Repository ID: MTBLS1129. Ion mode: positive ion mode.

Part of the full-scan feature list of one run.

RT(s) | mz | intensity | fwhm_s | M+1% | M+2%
41 | 257.059 | 7.3e3 | 3 | - | -
41 | 167.996 | 6.4e3 | 3 | - | -
41 | 297.953 | 4.8e3 | 1 | - | -
42 | 229.973 | 5.1e3 | 4 | - | -
43 | 248.149 | 2.5e4 | 6 | 11 | -
44 | 154.990 | 8.6e3 | 33 | - | -
45 | 255.945 | 6.9e3 | 4 | - | -
45 | 203.034 | 1.6e4 | 11 | - | -
45 | 255.000 | 5.2e3 | 6 | - | -
46 | 220.023 | 8.6e3 | 8 | - | -
46 | 236.070 | 1.5e4 | 11 | - | -
46 | 298.042 | 4.9e3 | 8 | 15 | -
47 | 172.999 | 4.2e3 | 23 | - | -
47 | 257.975 | 8.2e3 | 7 | - | -
47 | 255.945 | 7.3e3 | 10 | - | -
47 | 108.536 | 5.0e3 | 22 | - | -
48 | 118.122 | 6.8e3 | 13 | - | -
48 | 206.048 | 8.3e3 | 5 | - | -
49 | 346.019 | 6.4e3 | 6 | - | -
49 | 218.151 | 5.6e3 | 19 | - | -
49 | 412.981 | 4.5e3 | 6 | - | -
49 | 261.057 | 2.0e4 | 8 | - | -
49 | 181.025 | 8.6e3 | 3 | - | -
49 | 347.038 | 5.9e3 | 6 | - | -
49 | 258.130 | 4.8e3 | 10 | - | -
49 | 113.034 | 2.1e4 | 5 | - | -
49 | 171.534 | 1.2e4 | 6 | - | -
50 | 152.056 | 3.5e4 | 8 | - | -
50 | 203.007 | 1.4e4 | 2 | - | -
50 | 162.528 | 6.7e3 | 6 | - | -
50 | 313.051 | 9.5e3 | 6 | 23 | 20
50 | 364.063 | 6.4e3 | 9 | - | -
50 | 251.084 | 5.4e3 | 6 | - | -
51 | 464.096 | 1.7e4 | 3 | 19 | -
51 | 250.057 | 7.3e3 | 3 | - | -
51 | 683.115 | 4.8e3 | 3 | - | -
52 | 95.049 | 5.0e4 | 4 | 5 | -
52 | 401.101 | 3.2e4 | 3 | 17 | -
52 | 204.061 | 2.7e4 | 4 | 10 | -
52 | 283.024 | 1.5e4 | 5 | 11 | -
52 | 499.069 | 4.5e3 | 3 | 21 | -
52 | 317.997 | 1.4e4 | 5 | 12 | 6
52 | 118.064 | 1.4e4 | 4 | - | -
52 | 121.064 | 1.3e4 | 4 | 8 | -
52 | 250.054 | 7.5e3 | 5 | - | -
52 | 485.053 | 5.7e3 | 4 | - | -
52 | 620.120 | 4.7e3 | 3 | 33 | -
52 | 103.054 | 4.2e3 | 4 | - | -
52 | 220.026 | 1.1e4 | 4 | - | -
52 | 327.030 | 4.5e3 | 4 | - | -
52 | 249.546 | 4.3e3 | 4 | - | -
53 | 349.986 | 7.9e3 | 5 | - | -
53 | 134.116 | 7.5e3 | 19 | - | -
53 | 230.184 | 5.0e3 | 1 | - | -
54 | 236.073 | 1.1e4 | 4 | - | -
54 | 229.049 | 4.7e3 | 2 | - | -
54 | 170.012 | 4.5e3 | 3 | - | -
54 | 351.122 | 6.3e3 | 2 | - | -
55 | 360.023 | 9.9e3 | 6 | - | -
55 | 304.065 | 4.7e3 | 5 | - | -
55 | 322.076 | 1.4e4 | 5 | - | -
55 | 344.057 | 1.1e4 | 5 | 18 | -
55 | 419.060 | 5.0e3 | 6 | - | -
55 | 216.053 | 3.7e4 | 3 | - | -
55 | 86.096 | 2.9e4 | 3 | 6 | -
55 | 347.149 | 5.9e3 | 3 | 22 | -
55 | 319.153 | 4.6e3 | 2 | - | -
55 | 200.076 | 4.4e3 | 3 | - | -
56 | 132.101 | 3.1e4 | 3 | 9 | -
56 | 301.142 | 5.7e3 | 3 | 14 | -
56 | 233.043 | 4.8e3 | 3 | - | -
57 | 279.092 | 7.4e3 | 58 | - | -
57 | 195.963 | 5.6e3 | 33 | - | -
58 | 145.000 | 5.0e3 | 24 | - | -
58 | 118.122 | 4.8e3 | 4 | - | -
58 | 255.000 | 4.4e3 | 3 | - | -
58 | 257.979 | 9.5e3 | 4 | - | -
58 | 176.037 | 2.1e4 | 3 | - | -
60 | 318.017 | 5.0e3 | 6 | - | -
60 | 229.087 | 7.2e3 | 4 | - | -
60 | 265.113 | 7.1e3 | 4 | 22 | -
60 | 86.096 | 4.0e4 | 3 | 6 | -
60 | 432.238 | 3.9e4 | 3 | 16 | 3
60 | 301.143 | 3.8e4 | 3 | 10 | -
60 | 347.149 | 3.4e4 | 3 | 16 | 3
60 | 319.152 | 2.4e4 | 3 | - | -
60 | 470.185 | 2.3e4 | 3 | - | -
60 | 275.090 | 1.5e4 | 4 | - | -
60 | 234.065 | 1.3e4 | 4 | - | -
60 | 360.182 | 1.1e4 | 3 | 15 | -
60 | 200.076 | 9.3e3 | 4 | - | -
60 | 364.138 | 8.9e3 | 3 | 13 | -
60 | 454.216 | 7.5e3 | 3 | 25 | -
60 | 292.083 | 6.4e3 | 4 | - | -
60 | 331.173 | 6.4e3 | 3 | 29 | 18
60 | 488.195 | 6.3e3 | 3 | 21 | -
60 | 268.020 | 6.0e3 | 2 | - | -
60 | 317.115 | 6.0e3 | 3 | - | -
60 | 232.026 | 5.9e3 | 4 | - | -
60 | 403.103 | 4.9e3 | 2 | 15 | -
60 | 416.259 | 4.7e3 | 3 | 38 | 27
60 | 385.663 | 4.4e3 | 2 | - | -
60 | 623.262 | 4.3e3 | 2 | - | -
60 | 323.126 | 4.2e3 | 3 | - | -
61 | 399.113 | 1.4e4 | 3 | 13 | -
61 | 300.005 | 9.7e3 | 5 | - | -
61 | 233.043 | 9.6e3 | 4 | - | -
61 | 462.197 | 5.7e3 | 2 | 53 | -
61 | 516.187 | 5.6e3 | 2 | - | -
61 | 259.114 | 4.5e3 | 3 | - | -
61 | 88.953 | 2.4e4 | 2 | - | -
61 | 77.039 | 1.5e4 | 2 | - | -
61 | 188.920 | 1.2e4 | 3 | - | -
61 | 88.022 | 1.1e4 | 1 | - | -
61 | 280.098 | 1.1e4 | 2 | - | -
61 | 151.034 | 7.2e3 | 2 | - | -
61 | 91.054 | 7.2e3 | 2 | - | -
61 | 297.923 | 6.0e3 | 1 | - | -
62 | 359.042 | 6.7e3 | 5 | - | -
62 | 327.053 | 6.5e3 | 5 | 10 | -
64 | 145.001 | 5.1e3 | 5 | - | -
66 | 158.961 | 5.6e3 | 26 | - | -
67 | 255.000 | 4.6e3 | 3 | - | -
71 | 254.997 | 4.2e3 | 1 | - | -
72 | 215.092 | 7.4e3 | 90 | - | -
72 | 139.986 | 4.5e3 | 105 | - | -
72 | 231.907 | 4.2e3 | 10 | - | -
73 | 141.957 | 2.0e4 | 77 | - | -
74 | 239.969 | 4.5e3 | 3 | - | -
74 | 130.966 | 1.0e4 | 80 | 12 | -
75 | 272.933 | 4.6e3 | 10 | - | -
75 | 136.062 | 6.6e3 | 8 | - | -
76 | 235.125 | 5.8e3 | 5 | 25 | -
76 | 235.122 | 5.2e3 | 5 | 28 | -
77 | 255.000 | 4.7e3 | 4 | - | -
77 | 289.926 | 7.0e3 | 52 | - | -
78 | 218.148 | 1.2e4 | 7 | - | -
79 | 218.145 | 1.2e4 | 3 | - | -
80 | 231.907 | 4.5e3 | 6 | - | -
83 | 159.968 | 1.5e4 | 76 | - | -
83 | 255.945 | 1.2e4 | 27 | - | -
83 | 257.975 | 1.4e4 | 3 | - | -
84 | 255.000 | 4.9e3 | 11 | - | -
85 | 239.962 | 4.4e3 | 2 | 23 | -
88 | 272.933 | 4.8e3 | 13 | - | -
88 | 254.997 | 4.4e3 | 4 | - | -
88 | 152.056 | 2.8e4 | 6 | 6 | -
88 | 159.027 | 7.5e3 | 7 | - | -
88 | 322.054 | 6.1e3 | 6 | - | -
88 | 308.047 | 5.6e3 | 7 | - | -
89 | 306.081 | 1.5e4 | 6 | - | -
89 | 559.149 | 8.2e3 | 4 | 23 | -
89 | 229.152 | 5.2e3 | 6 | - | -
89 | 284.099 | 4.9e3 | 5 | - | -
89 | 239.966 | 4.3e3 | 3 | - | -
89 | 353.040 | 8.0e3 | 6 | 15 | -
89 | 220.999 | 6.1e3 | 5 | - | -
91 | 316.054 | 3.4e4 | 1 | - | -
91 | 141.000 | 1.9e4 | 1 | - | -
91 | 88.952 | 1.8e4 | 1 | - | -
91 | 198.941 | 1.4e4 | 1 | - | -
91 | 77.039 | 1.4e4 | 2 | - | -
91 | 285.103 | 1.3e4 | 2 | - | -
91 | 318.878 | 1.0e4 | 2 | - | -
91 | 231.908 | 8.2e3 | 19 | - | -
91 | 220.875 | 7.8e3 | 2 | - | -
91 | 350.834 | 7.7e3 | 1 | - | -
91 | 100.112 | 7.6e3 | 1 | - | -
91 | 280.096 | 6.8e3 | 3 | - | -
91 | 368.846 | 5.4e3 | 3 | - | -
91 | 346.880 | 5.1e3 | 2 | - | -
91 | 458.858 | 4.3e3 | 2 | - | -
91 | 428.006 | 4.2e3 | 2 | - | -
92 | 255.945 | 1.3e4 | 8 | - | -
92 | 239.966 | 4.5e3 | 5 | - | -
93 | 218.151 | 9.8e3 | 32 | - | -
93 | 236.070 | 2.5e4 | 39 | - | -
93 | 195.961 | 5.1e3 | 23 | - | -
93 | 272.936 | 4.6e3 | 5 | - | -
96 | 254.997 | 4.8e3 | 2 | - | -
97 | 110.008 | 1.7e4 | 76 | - | -
98 | 185.559 | 4.8e3 | 43 | - | -
99 | 257.979 | 1.4e4 | 4 | - | -
100 | 173.078 | 3.6e4 | 4 | 6 | -
100 | 254.997 | 5.4e3 | 3 | - | -
101 | 291.964 | 4.8e3 | 33 | - | -
102 | 254.997 | 5.5e3 | 3 | - | -
103 | 118.122 | 1.1e4 | 49 | - | -
103 | 357.076 | 4.5e3 | 34 | - | -
103 | 145.001 | 5.9e3 | 47 | - | -
103 | 290.944 | 1.4e4 | 51 | - | -
103 | 204.044 | 4.8e3 | 50 | - | -
104 | 187.055 | 1.6e4 | 51 | - | -
104 | 160.987 | 1.9e4 | 52 | - | -
104 | 257.975 | 1.5e4 | 12 | - | -
104 | 255.000 | 5.4e3 | 3 | - | -
104 | 274.965 | 5.3e3 | 46 | - | -
104 | 108.536 | 5.8e3 | 48 | - | -
105 | 257.979 | 1.5e4 | 3 | - | -
105 | 220.023 | 1.5e4 | 51 | - | -
105 | 162.007 | 7.2e3 | 52 | - | -
105 | 130.016 | 4.5e3 | 68 | - | -
105 | 128.019 | 3.1e4 | 53 | - | -
105 | 273.955 | 3.0e4 | 51 | - | -
105 | 203.034 | 2.3e4 | 51 | - | -
105 | 79.018 | 1.4e4 | 51 | - | -
105 | 239.966 | 4.5e3 | 6 | - | -
106 | 293.074 | 7.1e3 | 5 | 14 | -
106 | 291.050 | 5.2e3 | 4 | - | -
106 | 134.116 | 2.2e4 | 7 | 7 | -
106 | 188.064 | 9.6e3 | 4 | - | -
106 | 137.045 | 8.7e3 | 3 | - | -
106 | 293.070 | 6.5e3 | 4 | 14 | -
106 | 202.013 | 6.2e3 | 51 | - | -
106 | 239.962 | 4.6e3 | 3 | - | -
107 | 250.080 | 5.8e3 | 8 | - | -
107 | 309.166 | 8.6e3 | 3 | 32 | -
107 | 274.961 | 4.8e3 | 3 | - | -
108 | 328.141 | 7.1e3 | 3 | 31 | -
108 | 920.274 | 5.3e3 | 3 | 76 | -
108 | 137.107 | 7.1e3 | 2 | - | -
109 | 413.895 | 5.0e3 | 3 | 56 | -
109 | 185.022 | 1.3e4 | 52 | - | -
109 | 310.674 | 4.4e3 | 3 | 33 | -
109 | 412.253 | 5.9e3 | 3 | 32 | -
109 | 417.202 | 7.0e3 | 2 | 42 | -
109 | 285.667 | 5.9e3 | 3 | 35 | -
110 | 349.513 | 1.6e4 | 2 | 54 | -
110 | 258.130 | 5.1e3 | 9 | - | -
110 | 362.159 | 5.0e3 | 2 | 54 | -
110 | 523.765 | 8.5e3 | 2 | 54 | -
110 | 246.206 | 4.8e3 | 2 | - | -
110 | 474.227 | 4.3e3 | 3 | 31 | -
110 | 192.065 | 2.3e4 | 3 | 11 | -
110 | 209.091 | 1.3e4 | 3 | 12 | -
110 | 146.058 | 1.3e4 | 3 | - | -
110 | 136.073 | 6.7e3 | 1 | - | -
110 | 174.054 | 4.8e3 | 4 | - | -
111 | 169.045 | 5.9e3 | 52 | - | -
111 | 167.011 | 1.0e4 | 51 | - | -
111 | 351.164 | 2.3e4 | 2 | 32 | -
111 | 100.075 | 9.2e3 | 3 | 10 | -
111 | 370.138 | 8.0e3 | 2 | - | -
111 | 434.190 | 4.4e3 | 3 | - | -
112 | 279.096 | 7.7e3 | 2 | - | -
112 | 309.664 | 7.4e3 | 3 | - | -
112 | 668.031 | 6.7e3 | 2 | - | -
112 | 334.520 | 4.2e3 | 2 | - | -
112 | 346.033 | 1.6e4 | 2 | 28 | -
112 | 630.084 | 1.5e4 | 2 | 19 | -
112 | 327.060 | 1.4e4 | 2 | 21 | -
112 | 542.067 | 1.4e4 | 2 | 16 | -
112 | 355.039 | 1.3e4 | 2 | 23 | -
112 | 653.112 | 1.3e4 | 2 | - | -
112 | 136.062 | 1.1e4 | 2 | - | -
112 | 280.674 | 6.0e3 | 2 | - | -
112 | 388.009 | 4.7e3 | 2 | 30 | -
112 | 278.071 | 4.5e3 | 2 | - | -
113 | 112.050 | 1.1e4 | 2 | - | -
113 | 555.999 | 5.1e3 | 2 | - | -
113 | 413.202 | 4.9e3 | 3 | - | -
113 | 152.056 | 2.1e4 | 2 | - | -
113 | 153.040 | 1.6e4 | 2 | - | -
113 | 354.030 | 1.4e4 | 2 | 24 | -
113 | 307.063 | 9.2e3 | 2 | - | -
113 | 335.057 | 5.2e3 | 1 | 28 | -
113 | 669.106 | 2.0e4 | 2 | 20 | 6
113 | 479.580 | 9.3e3 | 2 | 35 | -
113 | 310.175 | 9.3e3 | 8 | 21 | -
113 | 279.092 | 7.5e3 | 2 | - | -
113 | 707.054 | 5.0e3 | 3 | - | -
114 | 498.553 | 5.5e3 | 2 | 46 | -
114 | 618.272 | 4.4e3 | 2 | 34 | -
114 | 263.071 | 1.6e4 | 3 | - | -
114 | 188.067 | 1.2e4 | 3 | - | -
114 | 233.552 | 6.1e3 | 2 | - | -
114 | 518.212 | 5.6e3 | 2 | 40 | -
114 | 654.101 | 4.5e3 | 4 | 27 | -
114 | 120.336 | 5.3e4 | 3 | - | -
114 | 149.058 | 3.9e4 | 3 | 9 | -
114 | 572.138 | 3.8e4 | 2 | 25 | 6
114 | 102.046 | 3.5e4 | 2 | - | -
114 | 91.054 | 2.9e4 | 2 | 6 | -
114 | 119.071 | 2.5e4 | 3 | - | -
114 | 267.029 | 2.1e4 | 3 | - | -
114 | 534.191 | 1.8e4 | 2 | 27 | -
114 | 204.033 | 1.7e4 | 3 | 8 | -
114 | 131.048 | 1.5e4 | 3 | - | -
114 | 333.990 | 1.5e4 | 4 | - | -
114 | 93.069 | 1.4e4 | 3 | 10 | -
114 | 120.879 | 1.4e4 | 1 | - | -
114 | 234.059 | 1.4e4 | 3 | 22 | -
114 | 302.000 | 1.3e4 | 3 | 11 | -
114 | 453.064 | 1.3e4 | 3 | 19 | -
114 | 77.038 | 1.3e4 | 3 | - | -
114 | 391.093 | 1.2e4 | 3 | 19 | -
114 | 388.085 | 1.1e4 | 2 | 40 | -
114 | 286.570 | 1.0e4 | 3 | - | -
114 | 117.056 | 9.3e3 | 3 | - | -
114 | 467.080 | 7.1e3 | 2 | - | -
114 | 564.150 | 6.1e3 | 2 | 70 | -
114 | 470.625 | 5.7e3 | 2 | 49 | -
114 | 385.083 | 5.4e3 | 3 | - | -
114 | 272.021 | 5.3e3 | 3 | - | -
114 | 572.640 | 4.5e3 | 2 | - | -
114 | 380.096 | 4.4e3 | 2 | 59 | -
115 | 247.128 | 7.8e3 | 3 | - | -
115 | 210.050 | 4.9e3 | 3 | - | -
115 | 589.138 | 6.7e3 | 2 | - | -
116 | 461.478 | 1.0e4 | 2 | 55 | -
116 | 306.050 | 5.4e3 | 2 | - | -
116 | 614.966 | 4.8e3 | 2 | 108 | -
116 | 461.726 | 1.0e4 | 3 | 31 | -
116 | 414.269 | 4.7e3 | 3 | 18 | -
116 | 367.148 | 4.2e4 | 2 | 16 | -
116 | 479.289 | 1.5e4 | 2 | 54 | -
116 | 244.165 | 9.9e3 | 2 | - | -
116 | 336.069 | 9.7e3 | 2 | - | -
116 | 357.247 | 9.2e3 | 3 | 19 | -
116 | 490.280 | 8.7e3 | 2 | 56 | -
117 | 472.281 | 3.3e4 | 2 | 50 | -
117 | 483.274 | 2.5e4 | 2 | 47 | -
117 | 494.263 | 5.5e3 | 2 | 52 | -
117 | 491.266 | 5.4e3 | 2 | 56 | -
117 | 401.213 | 6.3e3 | 3 | - | -
118 | 342.165 | 1.8e4 | 2 | 16 | -
118 | 488.235 | 3.3e4 | 2 | 19 | -
118 | 574.127 | 1.3e4 | 2 | 19 | -
118 | 409.896 | 8.1e3 | 2 | 62 | -
118 | 306.543 | 5.2e3 | 2 | 23 | -
118 | 614.338 | 4.5e3 | 2 | 68 | -
119 | 348.845 | 6.4e3 | 2 | 51 | -
119 | 305.086 | 8.4e3 | 2 | - | -
119 | 408.223 | 8.1e3 | 2 | 40 | -
119 | 265.080 | 7.8e3 | 3 | - | -
119 | 430.206 | 7.6e3 | 2 | - | -
119 | 412.740 | 4.2e3 | 3 | 40 | -
119 | 134.116 | 8.1e3 | 126 | - | -
119 | 509.222 | 6.0e3 | 2 | 50 | -
119 | 350.704 | 5.3e3 | 2 | 40 | -
119 | 495.082 | 4.3e3 | 2 | - | -
120 | 203.034 | 1.2e4 | 24 | - | -
120 | 221.090 | 4.9e3 | 3 | - | -
120 | 386.192 | 1.5e4 | 3 | 64 | -
120 | 220.023 | 7.0e3 | 10 | - | -
120 | 578.784 | 7.6e3 | 2 | 63 | -
120 | 600.347 | 6.1e3 | 3 | - | -
120 | 398.841 | 5.2e3 | 2 | 54 | -
120 | 377.524 | 5.0e3 | 2 | 60 | -
121 | 364.875 | 4.9e4 | 2 | 58 | -
121 | 546.805 | 1.4e4 | 2 | 54 | -
121 | 414.731 | 6.7e3 | 2 | - | -
121 | 316.054 | 2.7e4 | 2 | - | -
121 | 88.953 | 2.4e4 | 3 | - | -
121 | 273.955 | 2.2e4 | 24 | - | -
121 | 198.940 | 1.4e4 | 1 | - | -
121 | 188.919 | 1.1e4 | 1 | - | -
121 | 77.039 | 9.1e3 | 2 | - | -
121 | 350.835 | 9.0e3 | 2 | - | -
121 | 231.908 | 8.9e3 | 20 | - | -
121 | 88.023 | 8.1e3 | 3 | - | -
121 | 280.096 | 7.5e3 | 3 | - | -
121 | 558.287 | 6.6e3 | 1 | - | -
121 | 177.102 | 6.6e3 | 2 | - | -
121 | 100.112 | 6.5e3 | 2 | - | -
121 | 297.925 | 4.7e3 | 2 | - | -
121 | 381.701 | 1.9e4 | 2 | 37 | -
121 | 329.164 | 5.6e3 | 2 | - | -
122 | 272.676 | 1.0e4 | 2 | 36 | -
122 | 332.194 | 6.1e3 | 2 | 27 | -
122 | 544.345 | 5.0e3 | 2 | 31 | -
122 | 386.683 | 2.7e4 | 2 | 39 | -
122 | 315.679 | 9.2e3 | 2 | 45 | -
122 | 329.674 | 7.0e3 | 2 | 43 | -
122 | 405.655 | 6.8e3 | 2 | - | -
122 | 315.185 | 4.9e3 | 3 | - | -
122 | 394.719 | 4.8e3 | 3 | - | -
122 | 413.192 | 4.2e3 | 2 | 34 | -
122 | 353.192 | 4.6e3 | 2 | - | -
123 | 297.156 | 4.9e3 | 2 | 32 | -
123 | 472.240 | 9.4e3 | 2 | 21 | -
123 | 273.058 | 6.9e3 | 2 | - | -
123 | 390.184 | 4.7e3 | 3 | 31 | -
123 | 139.018 | 1.4e4 | 127 | - | -
123 | 411.195 | 1.2e4 | 2 | 40 | -
123 | 279.092 | 7.6e3 | 28 | - | -
123 | 137.046 | 4.3e3 | 2 | - | -
124 | 311.124 | 9.4e3 | 2 | - | -
124 | 370.211 | 7.2e3 | 3 | 36 | -
124 | 295.128 | 7.7e3 | 2 | 14 | -
125 | 360.202 | 8.7e3 | 3 | 47 | -
125 | 434.236 | 6.7e3 | 2 | 53 | -
125 | 257.979 | 1.2e4 | 7 | - | -
125 | 118.122 | 6.3e3 | 21 | - | -
125 | 70.012 | 6.3e3 | 120 | - | -
125 | 185.022 | 1.3e4 | 83 | - | -
125 | 290.944 | 1.0e4 | 25 | - | -
125 | 202.014 | 6.5e3 | 121 | - | -
126 | 162.007 | 4.6e3 | 56 | - | -
126 | 172.072 | 1.3e4 | 2 | 9 | -
